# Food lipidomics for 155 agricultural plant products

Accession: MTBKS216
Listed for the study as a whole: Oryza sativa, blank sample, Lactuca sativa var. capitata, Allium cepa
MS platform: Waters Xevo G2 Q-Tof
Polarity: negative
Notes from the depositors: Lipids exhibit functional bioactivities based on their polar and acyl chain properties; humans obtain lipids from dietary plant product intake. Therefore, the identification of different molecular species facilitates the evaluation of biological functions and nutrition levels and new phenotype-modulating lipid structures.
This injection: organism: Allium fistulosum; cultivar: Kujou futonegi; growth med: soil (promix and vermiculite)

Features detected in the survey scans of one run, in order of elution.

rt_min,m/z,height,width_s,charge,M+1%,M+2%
5.65,874.651,2.6e2,4,-,-,-
5.65,123.055,2.4e2,3,-,-,-
5.66,884.688,3.0e2,5,-,-,-
5.66,795.620,3.0e2,3,-,-,-
5.66,219.840,2.7e2,3,-,-,-
5.66,144.923,2.7e2,3,-,-,-
5.66,736.596,2.0e2,3,-,-,-
5.66,1074.712,2.0e2,4,-,-,-
5.66,899.655,2.0e2,2,-,-,-
5.66,887.675,2.0e2,3,-,-,-
5.67,857.641,4.0e2,2,-,-,-
5.67,769.626,3.6e2,4,-,-,-
5.67,838.608,3.3e2,3,-,-,-
5.68,748.578,3.4e2,2,-,-,-
5.68,713.604,2.8e2,4,-,-,-
5.68,1019.682,2.3e2,3,-,-,-
5.69,810.585,5.5e2,5,-,-,-
5.69,886.649,4.5e2,2,-,-,-
5.69,729.642,3.8e2,2,-,-,-
5.69,745.618,5.8e2,2,-,-,-
5.69,896.574,3.0e2,4,-,-,-
5.69,780.578,3.0e2,3,-,-,-
5.69,322.716,2.7e2,3,-,-,-
5.69,979.748,2.3e2,2,-,-,-
5.69,794.628,2.0e2,3,-,-,-
5.69,895.664,2.0e2,4,-,-,-
5.70,695.472,7.6e2,7,-,-,-
5.70,570.519,3.9e2,3,-,-,-
5.70,831.626,3.7e2,2,-,-,-
5.70,843.612,6.1e2,4,-,-,-
5.70,951.520,5.6e2,4,-,-,-
5.70,195.813,5.4e2,4,-,-,-
5.70,1019.712,3.3e2,1,-,-,-
5.70,884.668,3.2e2,3,-,-,-
5.70,142.879,2.0e2,2,-,-,-
5.71,106.040,3.1e2,2,-,-,-
5.71,148.052,2.2e2,3,-,-,-
5.71,137.012,8.2e2,1,-,-,-
5.71,697.472,5.2e2,2,1,30,-
5.71,629.480,3.1e2,1,-,-,-
5.72,693.453,3.1e2,2,-,-,-
5.72,697.489,2.5e2,2,-,-,-
5.72,630.557,7.6e2,2,-,-,-
5.72,984.698,4.1e2,6,1,31,-
5.72,930.716,2.4e2,3,-,-,-
5.73,1004.773,5.6e2,2,-,-,-
5.73,952.514,4.1e2,2,-,-,-
5.73,892.606,2.1e2,3,-,-,-
5.73,1003.753,7.2e2,6,-,-,-
5.73,982.730,6.6e2,5,-,-,-
5.73,955.737,3.1e2,3,-,-,-
5.73,954.721,3.1e2,2,-,-,-
5.73,485.288,2.9e2,7,-,-,-
5.73,910.579,4.5e2,2,-,-,-
5.73,631.557,4.1e2,3,-,-,-
5.74,799.607,5.8e2,2,-,-,-
5.74,831.628,3.5e2,2,-,-,-
5.74,873.639,3.0e2,2,-,-,-
5.75,886.658,5.8e2,6,-,-,-
5.75,320.717,4.1e2,2,-,-,-
5.75,832.642,3.4e2,2,-,-,-
5.75,964.731,2.9e2,1,-,-,-
5.76,106.040,4.1e2,2,-,-,-
5.76,910.672,3.7e2,2,-,-,-
5.76,922.583,4.4e2,2,-,-,-
5.76,868.604,4.1e2,3,-,-,-
5.76,935.702,3.1e2,2,-,-,-
5.76,1063.716,2.3e2,2,-,-,-
5.76,919.721,1.9e2,4,-,-,-
5.76,109.040,8.0e2,8,-,-,-
5.76,766.618,7.4e2,3,-,-,-
5.76,872.719,3.8e2,3,-,-,-
5.76,136.048,2.0e2,1,-,-,-
5.77,765.628,6.9e2,3,-,-,-
5.77,939.532,4.8e2,8,-,-,-
5.77,892.614,2.4e2,3,-,-,-
5.77,1073.734,7.6e2,3,1,67,-
5.77,766.607,4.6e2,3,-,-,-
5.77,939.545,4.3e2,3,-,-,-
5.77,802.559,4.1e2,2,-,-,-
5.77,691.440,3.4e2,4,-,-,-
5.77,860.631,3.2e2,3,-,-,-
5.77,880.605,2.5e2,2,-,-,-
5.77,697.485,2.4e2,2,-,-,-
5.78,815.616,2.5e2,5,-,-,-
5.78,221.844,2.4e2,3,-,-,-
5.78,767.641,2.1e2,4,-,-,-
5.79,1004.759,2.2e2,2,-,-,-
5.81,1009.734,4.5e2,4,1,27,-
5.81,801.604,3.2e2,3,-,-,-
5.81,696.463,4.6e2,2,-,-,-
5.81,546.459,3.8e2,6,-,-,-
5.81,969.517,3.0e2,2,-,-,-
5.81,911.586,2.6e2,3,-,-,-
5.81,798.610,6.6e2,2,-,-,-
5.81,159.975,3.4e2,4,-,-,-
5.81,123.056,3.4e2,1,-,-,-
5.81,981.719,2.7e2,2,-,-,-
5.82,764.621,2.8e2,2,-,-,-
5.82,990.744,2.0e2,3,-,-,-
